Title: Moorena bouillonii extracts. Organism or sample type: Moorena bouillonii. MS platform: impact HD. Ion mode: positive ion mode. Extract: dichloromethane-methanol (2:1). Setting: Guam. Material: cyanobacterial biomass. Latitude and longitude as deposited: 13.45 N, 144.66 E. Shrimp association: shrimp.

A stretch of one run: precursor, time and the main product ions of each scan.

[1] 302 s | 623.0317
mz 623.032 | y 100
mz 540.004 | y 81
mz 477.985 | y 31
mz 558.014 | y 28
mz 393.963 | y 19
mz 475.989 | y 18
mz 455.983 | y 14
mz 415.966 | y 11
mz 413.971 | y 10
mz 541.005 | y 10
mz 331.943 | y 9
mz 351.950 | y 6
mz 289.931 | y 5
mz 457.976 | y 4

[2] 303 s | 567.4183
mz 565.243 | y 100
mz 503.242 | y 30
mz 521.254 | y 25
mz 537.246 | y 13
mz 145.077 | y 13
mz 504.244 | y 12
mz 159.094 | y 9
mz 522.259 | y 8
mz 187.127 | y 8
mz 533.251 | y 8
mz 135.092 | y 8
mz 493.255 | y 7
mz 133.074 | y 7
mz 284.283 | y 7

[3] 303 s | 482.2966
mz 364.312 | y 100
mz 400.291 | y 37
mz 365.316 | y 25
mz 402.288 | y 16
mz 401.296 | y 12
mz 446.317 | y 11
mz 105.042 | y 6
mz 480.413 | y 6
mz 447.323 | y 6
mz 117.043 | y 5
mz 366.321 | y 3

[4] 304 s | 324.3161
mz 324.316 | y 100
mz 184.149 | y 20
mz 156.115 | y 19
mz 88.081 | y 18
mz 170.133 | y 17
mz 198.166 | y 10
mz 212.182 | y 9
mz 254.234 | y 8
mz 142.098 | y 7
mz 97.071 | y 6
mz 114.064 | y 5
mz 226.199 | y 5
mz 71.052 | y 5
mz 240.217 | y 5

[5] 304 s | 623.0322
mz 623.032 | y 100
mz 540.004 | y 83
mz 477.986 | y 31
mz 558.015 | y 27
mz 475.989 | y 19
mz 393.963 | y 19
mz 455.983 | y 16
mz 413.970 | y 11
mz 415.966 | y 11
mz 541.006 | y 9
mz 331.943 | y 9
mz 351.952 | y 6
mz 457.980 | y 6
mz 289.931 | y 5

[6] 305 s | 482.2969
mz 364.313 | y 100
mz 365.316 | y 25
mz 400.291 | y 22
mz 446.317 | y 12
mz 402.288 | y 7
mz 401.294 | y 6
mz 447.323 | y 5

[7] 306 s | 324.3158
mz 324.317 | y 100
mz 170.132 | y 34
mz 156.115 | y 27
mz 184.150 | y 22
mz 88.081 | y 18
mz 142.099 | y 12
mz 254.233 | y 10
mz 198.167 | y 9
mz 212.185 | y 8
mz 97.072 | y 7
mz 71.051 | y 6
mz 135.091 | y 6
mz 83.053 | y 6
mz 149.110 | y 5

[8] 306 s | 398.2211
mz 362.243 | y 100
mz 398.221 | y 66
mz 363.246 | y 22
mz 169.035 | y 14
mz 182.043 | y 12
mz 126.012 | y 7
mz 364.241 | y 7
mz 168.026 | y 5
mz 364.315 | y 5
mz 304.197 | y 4
mz 363.336 | y 3

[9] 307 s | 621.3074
mz 535.268 | y 100
mz 621.307 | y 79
mz 540.003 | y 46
mz 536.271 | y 41
mz 477.985 | y 16
mz 558.015 | y 14
mz 475.990 | y 10
mz 455.982 | y 9
mz 393.964 | y 9
mz 537.274 | y 7
mz 413.970 | y 6
mz 415.966 | y 6
mz 541.005 | y 5
mz 331.943 | y 5

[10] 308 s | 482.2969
mz 364.313 | y 100
mz 365.316 | y 25
mz 400.291 | y 14
mz 446.317 | y 14
mz 402.288 | y 5
mz 401.296 | y 4
mz 105.041 | y 3
mz 447.321 | y 3

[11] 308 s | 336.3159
mz 336.316 | y 100
mz 254.233 | y 20
mz 237.205 | y 12
mz 128.081 | y 12
mz 109.073 | y 12
mz 83.053 | y 11
mz 114.064 | y 9
mz 256.249 | y 9
mz 121.074 | y 8
mz 97.072 | y 8
mz 97.035 | y 8
mz 100.047 | y 8
mz 111.053 | y 7
mz 81.038 | y 7

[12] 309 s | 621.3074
mz 535.268 | y 100
mz 621.307 | y 72
mz 536.272 | y 40
mz 540.004 | y 24
mz 477.985 | y 10
mz 558.015 | y 8
mz 537.275 | y 7
mz 393.963 | y 6
mz 475.991 | y 5
mz 455.982 | y 5
mz 413.972 | y 3
mz 533.251 | y 3
mz 415.966 | y 3

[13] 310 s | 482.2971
mz 364.313 | y 100
mz 365.316 | y 24
mz 446.320 | y 14
mz 105.041 | y 4
mz 447.319 | y 4
mz 366.318 | y 3

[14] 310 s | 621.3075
mz 535.269 | y 100
mz 621.307 | y 68
mz 536.272 | y 39
mz 540.004 | y 11
mz 537.275 | y 7
mz 477.986 | y 4
mz 558.015 | y 4
mz 533.253 | y 3

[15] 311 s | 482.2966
mz 364.312 | y 100
mz 365.317 | y 25
mz 446.320 | y 15
mz 411.331 | y 5
mz 105.042 | y 4

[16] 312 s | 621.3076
mz 535.269 | y 100
mz 621.308 | y 65
mz 536.272 | y 40
mz 540.004 | y 22
mz 477.985 | y 9
mz 558.016 | y 7
mz 537.275 | y 7
mz 533.252 | y 7
mz 393.963 | y 5
mz 475.989 | y 5
mz 455.984 | y 5
mz 413.970 | y 4
mz 415.966 | y 3
mz 534.255 | y 3

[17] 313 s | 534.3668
mz 498.389 | y 100
mz 412.312 | y 48
mz 499.392 | y 33
mz 413.316 | y 16
mz 507.269 | y 11
mz 500.393 | y 9
mz 505.258 | y 8
mz 532.444 | y 7
mz 435.247 | y 5
mz 531.226 | y 5
mz 105.042 | y 5
mz 355.060 | y 5
mz 515.243 | y 5
mz 461.262 | y 4

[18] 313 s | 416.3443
mz 416.343 | y 100
mz 360.260 | y 13
mz 109.037 | y 9
mz 145.078 | y 8
mz 157.079 | y 8
mz 95.056 | y 8
mz 107.056 | y 7
mz 105.042 | y 6
mz 253.181 | y 5
mz 171.096 | y 5
mz 195.099 | y 4
mz 119.058 | y 4
mz 374.253 | y 4
mz 147.057 | y 4

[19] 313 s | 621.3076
mz 535.268 | y 100
mz 621.307 | y 70
mz 536.272 | y 39
mz 540.004 | y 17
mz 533.253 | y 8
mz 477.985 | y 7
mz 537.275 | y 7
mz 558.015 | y 5
mz 475.990 | y 4
mz 393.963 | y 4
mz 534.257 | y 3
mz 455.983 | y 3

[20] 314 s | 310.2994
mz 310.299 | y 100
mz 72.011 | y 37
mz 128.081 | y 19
mz 142.098 | y 18
mz 114.063 | y 12
mz 156.115 | y 11
mz 242.233 | y 10
mz 170.132 | y 6
mz 184.149 | y 6
mz 100.048 | y 5
mz 212.181 | y 4
mz 97.072 | y 4
mz 198.166 | y 3
mz 83.054 | y 3

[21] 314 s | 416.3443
mz 416.343 | y 100
mz 360.263 | y 15
mz 386.329 | y 12
mz 91.024 | y 8
mz 105.041 | y 8
mz 378.274 | y 8
mz 195.097 | y 7
mz 133.075 | y 7
mz 143.060 | y 7
mz 145.074 | y 7
mz 107.059 | y 7
mz 157.081 | y 6
mz 241.144 | y 6
mz 129.046 | y 6

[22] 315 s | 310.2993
mz 310.299 | y 100
mz 72.011 | y 38
mz 114.064 | y 17
mz 128.081 | y 15
mz 142.099 | y 14
mz 156.116 | y 10
mz 170.133 | y 8
mz 184.150 | y 5
mz 100.046 | y 5
mz 242.233 | y 4
mz 198.166 | y 4
mz 254.233 | y 4
mz 212.182 | y 4
mz 226.200 | y 3

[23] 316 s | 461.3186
mz 461.320 | y 100
mz 424.240 | y 25
mz 426.237 | y 11
mz 388.258 | y 9
mz 105.041 | y 7
mz 117.044 | y 5
mz 223.045 | y 5
mz 225.025 | y 4
mz 187.053 | y 4
mz 375.334 | y 4
mz 419.266 | y 3
mz 425.239 | y 3
mz 459.375 | y 3
mz 182.042 | y 3

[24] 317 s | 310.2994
mz 310.299 | y 100
mz 72.011 | y 51
mz 114.064 | y 20
mz 128.081 | y 18
mz 142.098 | y 15
mz 156.115 | y 11
mz 242.233 | y 9
mz 170.133 | y 8
mz 100.046 | y 6
mz 184.149 | y 4
mz 198.166 | y 4
mz 254.233 | y 4
mz 256.248 | y 4
mz 226.200 | y 3

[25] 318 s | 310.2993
mz 310.299 | y 100
mz 72.011 | y 39
mz 114.064 | y 16
mz 142.098 | y 15
mz 128.081 | y 15
mz 156.115 | y 11
mz 170.132 | y 6
mz 100.045 | y 4
mz 184.150 | y 4
mz 254.234 | y 4
mz 198.166 | y 3
mz 242.232 | y 3
mz 240.217 | y 3
mz 226.201 | y 3

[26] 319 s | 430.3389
mz 362.333 | y 100
mz 394.362 | y 27
mz 363.336 | y 24
mz 280.249 | y 21
mz 396.206 | y 18
mz 398.310 | y 11
mz 83.054 | y 10
mz 100.083 | y 10
mz 395.364 | y 10
mz 312.279 | y 9
mz 95.055 | y 8
mz 105.041 | y 7
mz 81.039 | y 6
mz 245.212 | y 6

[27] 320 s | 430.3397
mz 362.333 | y 100
mz 394.361 | y 37
mz 363.339 | y 31
mz 100.083 | y 18
mz 109.072 | y 17
mz 398.309 | y 16
mz 280.251 | y 15
mz 395.365 | y 12
mz 105.040 | y 11
mz 312.276 | y 10
mz 245.210 | y 9
mz 119.058 | y 9
mz 263.220 | y 8
mz 123.090 | y 8

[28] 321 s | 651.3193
mz 591.319 | y 100
mz 651.324 | y 78
mz 591.263 | y 42
mz 592.322 | y 34
mz 549.260 | y 34
mz 550.261 | y 20
mz 592.265 | y 19
mz 531.239 | y 19
mz 649.309 | y 19
mz 609.275 | y 17
mz 573.284 | y 13
mz 559.234 | y 12
mz 648.492 | y 9
mz 593.338 | y 9

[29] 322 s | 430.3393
mz 362.333 | y 100
mz 394.361 | y 27
mz 280.250 | y 21
mz 363.334 | y 20
mz 312.278 | y 12
mz 119.057 | y 11
mz 398.313 | y 10
mz 95.055 | y 9
mz 364.342 | y 9
mz 105.040 | y 8
mz 100.081 | y 8
mz 109.074 | y 7
mz 263.226 | y 6
mz 175.125 | y 6

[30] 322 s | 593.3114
mz 593.312 | y 100
mz 533.254 | y 50
mz 550.256 | y 26
mz 551.260 | y 21
mz 534.256 | y 14
mz 117.041 | y 10
mz 552.261 | y 9
mz 591.259 | y 7
mz 477.225 | y 6
mz 591.352 | y 6
mz 478.238 | y 6
mz 231.102 | y 5
mz 461.229 | y 5
mz 435.209 | y 4

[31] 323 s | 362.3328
mz 105.041 | y 100
mz 362.333 | y 20
mz 360.318 | y 16
mz 122.071 | y 15
mz 348.260 | y 14
mz 95.056 | y 8
mz 109.074 | y 7
mz 97.072 | y 6
mz 106.046 | y 6
mz 83.054 | y 6
mz 100.046 | y 6
mz 280.245 | y 6
mz 79.022 | y 5
mz 114.063 | y 5

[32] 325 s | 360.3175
mz 105.041 | y 100
mz 360.317 | y 30
mz 122.070 | y 26
mz 106.045 | y 9
mz 95.056 | y 5
mz 256.249 | y 4
mz 103.027 | y 4

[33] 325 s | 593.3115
mz 593.312 | y 100
mz 533.252 | y 48
mz 551.261 | y 39
mz 550.255 | y 28
mz 534.257 | y 17
mz 552.269 | y 11
mz 477.229 | y 8
mz 535.259 | y 6
mz 463.210 | y 4
mz 461.224 | y 4
mz 575.302 | y 4
mz 210.133 | y 4
mz 548.240 | y 4
mz 478.230 | y 4

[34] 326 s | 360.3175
mz 105.041 | y 100
mz 360.318 | y 27
mz 122.069 | y 12
mz 106.045 | y 8
mz 256.249 | y 6
mz 103.025 | y 5

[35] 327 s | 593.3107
mz 593.312 | y 100
mz 533.254 | y 56
mz 551.264 | y 38
mz 550.256 | y 24
mz 534.258 | y 18
mz 552.268 | y 17
mz 575.304 | y 8
mz 535.257 | y 6
mz 117.042 | y 6
mz 210.129 | y 5
mz 229.085 | y 4
mz 591.370 | y 4
mz 81.037 | y 4
mz 591.290 | y 4

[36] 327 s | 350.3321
mz 350.331 | y 100
mz 268.248 | y 19
mz 83.055 | y 17
mz 121.075 | y 16
mz 97.071 | y 15
mz 128.083 | y 12
mz 153.103 | y 11
mz 135.091 | y 9
mz 233.212 | y 9
mz 114.062 | y 8
mz 81.037 | y 8
mz 95.055 | y 7
mz 97.034 | y 7
mz 100.046 | y 7

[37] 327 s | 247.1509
mz 124.061 | y 100
mz 148.063 | y 36
mz 125.063 | y 12
mz 165.090 | y 9
mz 131.062 | y 5

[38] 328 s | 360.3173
mz 105.041 | y 100
mz 360.317 | y 21
mz 122.071 | y 16
mz 106.044 | y 8
mz 256.249 | y 5
mz 103.026 | y 4
mz 83.054 | y 4

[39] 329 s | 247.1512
mz 124.060 | y 100
mz 148.062 | y 30
mz 125.063 | y 12
mz 107.032 | y 10
mz 149.066 | y 8
mz 165.093 | y 7
mz 83.029 | y 6
mz 189.093 | y 5

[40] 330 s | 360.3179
mz 105.041 | y 100
mz 360.317 | y 30
mz 122.070 | y 14
mz 106.045 | y 9
mz 256.250 | y 4
mz 103.024 | y 3

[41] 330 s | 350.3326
mz 350.334 | y 100
mz 268.248 | y 27
mz 83.053 | y 24
mz 149.109 | y 13
mz 233.206 | y 11
mz 97.071 | y 9
mz 107.057 | y 9
mz 139.088 | y 9
mz 114.062 | y 8
mz 135.093 | y 8
mz 142.097 | y 8
mz 125.069 | y 8
mz 111.092 | y 7
mz 119.058 | y 7

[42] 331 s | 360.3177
mz 105.041 | y 100
mz 360.317 | y 22
mz 122.070 | y 17
mz 106.045 | y 8
mz 256.249 | y 7
mz 95.055 | y 6
mz 81.037 | y 5
mz 109.073 | y 3

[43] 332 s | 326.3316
mz 326.332 | y 100
mz 256.249 | y 41
mz 257.252 | y 6
mz 102.062 | y 2
mz 158.128 | y 2
mz 186.162 | y 1
mz 214.200 | y 1
mz 130.096 | y 1

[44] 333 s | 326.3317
mz 326.331 | y 100
mz 256.249 | y 46
mz 257.252 | y 8
mz 102.062 | y 4
mz 158.131 | y 2
mz 88.044 | y 2
mz 172.148 | y 1

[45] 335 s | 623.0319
mz 623.032 | y 100
mz 540.004 | y 92
mz 477.985 | y 38
mz 558.015 | y 30
mz 393.963 | y 23
mz 475.989 | y 22
mz 455.982 | y 17
mz 415.966 | y 13
mz 413.970 | y 13
mz 331.943 | y 11
mz 541.007 | y 10
mz 351.951 | y 8
mz 289.931 | y 8
mz 457.979 | y 5

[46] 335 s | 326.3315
mz 326.332 | y 100
mz 256.249 | y 45
mz 257.253 | y 7
mz 102.063 | y 3
mz 88.044 | y 3
mz 158.131 | y 2
mz 116.079 | y 1

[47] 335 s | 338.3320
mz 256.249 | y 100
mz 338.332 | y 20
mz 257.252 | y 16

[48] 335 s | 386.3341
mz 386.334 | y 100
mz 105.041 | y 16
mz 304.252 | y 15
mz 122.071 | y 5
mz 305.254 | y 5
mz 189.144 | y 3
mz 163.128 | y 3
mz 177.143 | y 3
mz 135.090 | y 2
mz 259.229 | y 2
mz 106.044 | y 2
mz 161.111 | y 2
mz 149.108 | y 2
mz 109.074 | y 2

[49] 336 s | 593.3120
mz 593.311 | y 100
mz 575.303 | y 45
mz 551.262 | y 36
mz 533.251 | y 27
mz 576.306 | y 20
mz 552.267 | y 17
mz 534.256 | y 10
mz 355.059 | y 10
mz 117.043 | y 9
mz 284.997 | y 8
mz 299.049 | y 7
mz 577.310 | y 7
mz 239.079 | y 7
mz 591.287 | y 6

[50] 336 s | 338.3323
mz 256.249 | y 100
mz 338.332 | y 19
mz 257.252 | y 17

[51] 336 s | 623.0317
mz 623.031 | y 100
mz 540.003 | y 81
mz 477.985 | y 31
mz 558.015 | y 25
mz 393.963 | y 19
mz 475.989 | y 17
mz 455.981 | y 14
mz 413.971 | y 11
mz 415.966 | y 9
mz 541.007 | y 9
mz 331.943 | y 9
mz 351.951 | y 7
mz 457.979 | y 6
mz 289.929 | y 5

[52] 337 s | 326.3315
mz 326.331 | y 100
mz 256.249 | y 40
mz 257.252 | y 6
mz 88.044 | y 3
mz 102.063 | y 2
mz 158.130 | y 2
mz 116.079 | y 2
mz 172.148 | y 1
mz 144.116 | y 1

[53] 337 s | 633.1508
mz 633.150 | y 100
mz 357.060 | y 16
mz 355.061 | y 10
mz 223.047 | y 9
mz 356.062 | y 9
mz 301.049 | y 7
mz 299.051 | y 6
mz 361.018 | y 6
mz 286.996 | y 6
mz 358.059 | y 5
mz 284.997 | y 5
mz 225.042 | y 5
mz 285.997 | y 4
mz 225.027 | y 4

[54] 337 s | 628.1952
mz 355.061 | y 100
mz 223.047 | y 56
mz 299.049 | y 53
mz 284.997 | y 39
mz 356.062 | y 35
mz 225.026 | y 25
mz 359.018 | y 25
mz 357.058 | y 18
mz 371.093 | y 17
mz 224.047 | y 13
mz 281.039 | y 13
mz 300.050 | y 11
mz 285.997 | y 11
mz 266.984 | y 11

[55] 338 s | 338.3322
mz 256.249 | y 100
mz 338.332 | y 19
mz 257.252 | y 16
mz 88.045 | y 3

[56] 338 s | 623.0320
mz 623.032 | y 100
mz 540.004 | y 85
mz 477.986 | y 33
mz 558.015 | y 29
mz 475.990 | y 17
mz 393.964 | y 16
mz 455.983 | y 16
mz 413.970 | y 11
mz 415.966 | y 11
mz 541.006 | y 9
mz 331.944 | y 9
mz 351.951 | y 6
mz 457.978 | y 5
mz 289.930 | y 5

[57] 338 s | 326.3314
mz 326.331 | y 100
mz 256.249 | y 44
mz 257.253 | y 8
mz 102.063 | y 3
mz 88.045 | y 3
mz 158.132 | y 1
mz 116.079 | y 1

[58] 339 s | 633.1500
mz 633.151 | y 100
mz 357.059 | y 19
mz 355.061 | y 10
mz 356.062 | y 9
mz 223.047 | y 8
mz 301.048 | y 6
mz 284.997 | y 6
mz 225.043 | y 5
mz 299.050 | y 5
mz 373.091 | y 5
mz 286.996 | y 5
mz 361.016 | y 4
mz 300.052 | y 4
mz 358.060 | y 3

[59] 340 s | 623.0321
mz 623.032 | y 100
mz 540.004 | y 90
mz 477.986 | y 32
mz 558.016 | y 28
mz 475.989 | y 20
mz 393.964 | y 17
mz 455.982 | y 15
mz 413.970 | y 13
mz 415.966 | y 11
mz 541.007 | y 10
mz 331.944 | y 9
mz 351.952 | y 6
mz 457.977 | y 6
mz 289.931 | y 5

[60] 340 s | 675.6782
mz 338.332 | y 100
mz 673.302 | y 29
mz 339.335 | y 27
mz 256.249 | y 17
mz 257.252 | y 4
mz 537.226 | y 3
